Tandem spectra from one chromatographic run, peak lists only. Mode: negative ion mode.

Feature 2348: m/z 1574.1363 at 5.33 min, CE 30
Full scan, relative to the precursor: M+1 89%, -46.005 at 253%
m/z	int
283.2643	100
304.2619	81
753.5454	28
710.9730	26
152.9947	26
1042.8131	24
419.2570	24
1313.7983	22
1020.0601	22
1215.4249	20
715.6804	20
607.3922	19
423.4860	19
1068.1635	19
156.9357	19
888.4141	18
605.1356	18
457.7786	18
98.2639	18
252.5071	17
617.6873	17

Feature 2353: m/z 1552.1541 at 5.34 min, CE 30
m/z	int
255.2329	100
281.2479	39
744.5520	38
718.5431	35
304.2415	22
1534.8918	6
232.6180	5
211.4035	5
457.8434	5
255.3794	5
242.3477	4
99.5863	4
168.3359	4

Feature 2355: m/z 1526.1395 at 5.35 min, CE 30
m/z	int
255.2328	100
718.5390	44
304.2584	6
255.2018	3
1263.6777	2
896.1862	2
255.2079	2
114.2153	2
322.9224	2
131.0965	2
97.7741	2
94.5842	1

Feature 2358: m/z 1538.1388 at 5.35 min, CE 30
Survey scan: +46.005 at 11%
m/z	int
255.2335	100
304.2419	45
718.5362	40
281.2479	22
744.5591	20
827.3087	12
1329.6382	12
119.8462	12
440.1003	12
363.6243	12
405.0435	12
84.4091	11
262.3610	11
272.5176	11
161.2760	11
399.8946	10
244.9610	10
84.5418	9

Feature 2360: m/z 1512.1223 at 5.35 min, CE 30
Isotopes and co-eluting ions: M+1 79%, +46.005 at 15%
m/z	int
255.2325	100
718.5345	50
304.2412	45
712.4808	15
1433.0225	9
1139.2477	9
346.2462	9
195.3171	9
193.9310	8
166.9124	8
127.0792	8
502.7134	8
213.3406	8
162.8006	8
163.3157	8
339.1764	8
178.9328	7

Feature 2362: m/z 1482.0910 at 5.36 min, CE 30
m/z	int
303.2339	100
304.2352	71
748.5340	62
304.2726	27
1139.6011	21
335.6929	20
804.0492	20
1144.4867	19
1478.0164	17
464.7784	17
489.3305	17
346.7867	16
102.9975	15
139.1596	15
754.5958	15

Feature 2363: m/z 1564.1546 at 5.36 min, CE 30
m/z	int
281.2484	100
255.2321	56
744.5559	35
304.2328	17
304.2671	10
1179.9783	8
376.2295	7
612.1529	7
710.9194	7
369.9594	7
70.0809	6
123.2085	6
100.2085	6
711.0544	6
201.2060	6
354.9078	6
194.8508	6

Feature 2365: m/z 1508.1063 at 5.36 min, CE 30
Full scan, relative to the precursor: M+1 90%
m/z	int
303.2330	100
304.2383	48
748.5270	46
712.3596	14
711.5673	10
391.2750	10
1200.1199	10
696.7788	9
327.3689	9
898.3546	9
611.2911	9
161.8569	9
308.6891	9
729.6357	9
72.6218	8
491.1425	8
140.9962	8
70.1606	8

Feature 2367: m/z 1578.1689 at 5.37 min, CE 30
m/z	int
281.2485	100
255.2329	59
744.5556	54
304.2279	3
281.2837	2
711.0457	2
480.3117	2
255.2017	2
78.9576	2
224.0689	2
168.0416	1
122.8945	1
956.9178	1
88.5653	1
191.1072	1
127.8853	1
70.0867	1

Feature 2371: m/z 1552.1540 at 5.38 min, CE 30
m/z	int
255.2326	100
281.2495	62
304.2423	46
718.5361	44
744.5538	41
185.1408	9
759.3739	9
438.2322	9
1071.5413	8
654.0325	8
388.6783	8
519.4504	7
270.0926	7
166.5490	7
70.9303	7
87.2572	7

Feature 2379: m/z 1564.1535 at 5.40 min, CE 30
m/z	int
281.2486	100
744.5549	83
255.2325	47
304.2633	12
712.9811	5
1193.4232	4
901.4373	4
205.7084	4
236.0582	4

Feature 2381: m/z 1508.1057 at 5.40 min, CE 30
m/z	int
303.2336	100
748.5309	90
304.2630	37
182.1389	17
446.7278	16
657.4533	16
195.2551	16
71.2183	16
615.6124	15
73.7466	15
574.4090	14

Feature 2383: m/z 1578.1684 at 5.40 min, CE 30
m/z	int
281.2485	100
744.5560	64
255.2328	45
480.3078	3
168.0421	3
818.5917	3
82.7273	2
304.2367	2
78.9576	2
224.0696	2

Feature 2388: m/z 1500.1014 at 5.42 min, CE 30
m/z	int
305.2500	100
304.2518	86
740.5247	36
255.2334	31
710.9412	29
1350.8496	24
246.5166	20
118.6354	19
102.5908	18
711.1207	17
116.3019	17
110.8101	16

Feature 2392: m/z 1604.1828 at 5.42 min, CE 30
m/z	int
281.2488	100
304.2571	51
744.5533	49
770.5678	38
304.2175	20
713.6857	20
292.7700	12
284.3425	11
1052.7620	11
906.1310	10
128.2025	10
105.5637	10
215.1918	10
482.9823	10
450.8732	10
306.4117	9
74.9756	9

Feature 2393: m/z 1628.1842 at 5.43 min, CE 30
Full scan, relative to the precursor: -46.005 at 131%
m/z	int
304.2383	100
281.2493	42
303.2360	30
816.4634	24
871.3201	22
794.5699	22
744.5524	21
1075.4998	21
281.9866	20
1615.8033	20
450.7801	19
691.1306	18
193.4431	18
757.2715	17
108.8927	17
202.3110	17
77.3920	16

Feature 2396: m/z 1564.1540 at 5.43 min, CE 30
m/z	int
281.2484	100
744.5557	65
255.2331	41
304.2375	14
418.4586	4
985.6360	4
1001.0513	4
128.7174	3
299.4445	3
216.0722	3
390.6783	3
101.1728	3
75.6682	3

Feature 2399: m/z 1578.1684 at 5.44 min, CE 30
m/z	int
281.2486	100
744.5562	59
255.2330	38
304.2546	4
480.3098	3
168.0427	3
78.9575	2
818.5854	1
744.4029	1
82.7280	1
224.0687	1
255.2639	1
712.4342	1
281.2110	1

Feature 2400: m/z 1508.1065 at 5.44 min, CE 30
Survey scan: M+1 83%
m/z	int
748.5261	100
304.2392	85
301.2174	79
303.2348	27
710.9924	19
703.2592	18
257.2292	18
152.5093	17
318.5187	17
427.0945	17
109.4364	15
74.6733	14
113.9478	14
75.7390	14

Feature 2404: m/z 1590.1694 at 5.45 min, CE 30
m/z	int
281.2491	100
304.2467	45
770.5754	15
710.9849	15
744.5588	14
281.2821	12
387.1936	9
122.0610	9
182.7988	9
351.5294	8
115.1322	8

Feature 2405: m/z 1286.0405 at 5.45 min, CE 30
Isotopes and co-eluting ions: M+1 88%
m/z	int
748.5226	100
301.2170	75
304.2297	55
304.2700	33
303.2320	31
464.3180	19
614.2859	19
191.9785	18
990.8295	18
297.9871	17
193.8305	16
207.0101	16

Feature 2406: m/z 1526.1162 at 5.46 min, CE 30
m/z	int
305.2495	100
281.2487	43
766.5359	34
304.2260	18
304.2649	17
710.9509	15
305.2834	14
684.6620	9
311.3770	9
307.0997	8
255.2341	8
228.9229	8
101.5166	8
214.5763	7
80.5507	7

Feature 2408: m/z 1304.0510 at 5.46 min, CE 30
m/z	int
305.2489	100
281.2498	55
766.5345	48
304.2471	45
713.8033	13
304.2829	7
162.1965	7
74.0166	6
303.7852	6

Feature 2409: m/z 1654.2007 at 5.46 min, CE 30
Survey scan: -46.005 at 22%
m/z	int
281.2493	100
304.2560	48
283.2643	23
303.2314	19
794.5740	16
710.8989	13
1198.1820	13
379.4283	12
98.2219	12
771.5677	12
74.6730	11

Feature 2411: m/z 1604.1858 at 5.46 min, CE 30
m/z	int
281.2487	100
282.2533	23
770.5701	20
255.2325	18
744.5469	18
771.5685	17
745.5567	15
304.2318	13
713.6666	7
281.9615	4
801.4017	4
148.6176	4
807.4525	4
189.8533	4
1009.8998	4
190.6848	4
124.9106	3
113.3687	3

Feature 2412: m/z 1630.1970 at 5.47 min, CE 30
m/z	int
281.2483	100
770.5707	25
304.2277	8
304.2669	8
702.5621	4
663.1576	3
591.7937	3
96.3883	3
588.2642	3
151.5999	3

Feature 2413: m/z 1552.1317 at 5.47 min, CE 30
m/z	int
305.2490	100
281.2481	43
766.5405	31
304.2262	20
304.2668	14
713.5335	8
751.9023	8
182.2977	7
331.2645	7
463.8929	6
976.7902	6
391.2012	6
454.2329	6
467.0897	5
708.7451	5
104.2634	5
526.6672	5
744.5493	5
223.1627	5
166.4090	5
196.0190	5
244.1102	5

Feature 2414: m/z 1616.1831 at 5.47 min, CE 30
m/z	int
281.2482	100
770.5682	48
304.2611	35
711.0161	11
710.8906	9
464.6084	8
1159.1766	8
286.7384	8
180.9022	8
134.6235	7
95.3764	7
139.6850	6

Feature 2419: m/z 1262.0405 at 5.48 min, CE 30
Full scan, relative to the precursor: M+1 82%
m/z	int
305.2483	100
724.5273	66
304.2638	16
304.2275	14
710.7491	13
279.2335	12
436.2878	9
1116.0503	8
317.3452	8
392.1077	7
692.1443	7
317.3864	7
123.1588	7
94.9824	6

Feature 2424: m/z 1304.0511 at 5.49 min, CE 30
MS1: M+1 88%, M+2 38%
m/z	int
305.2487	100
281.2484	47
766.5425	32
304.2544	19
101.0375	4
113.1124	4
87.9199	4

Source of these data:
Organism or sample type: Homo sapiens
MS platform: Thermo Q Exactive HF hybrid Orbitrap
Sample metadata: method: reversed phase C18, negative mode; treatment: fatty acid supplementation; time: 6 days; mass range: highmz; material: iPSC-derived cardiomyocytes; genotype: HADHA mutant
Study: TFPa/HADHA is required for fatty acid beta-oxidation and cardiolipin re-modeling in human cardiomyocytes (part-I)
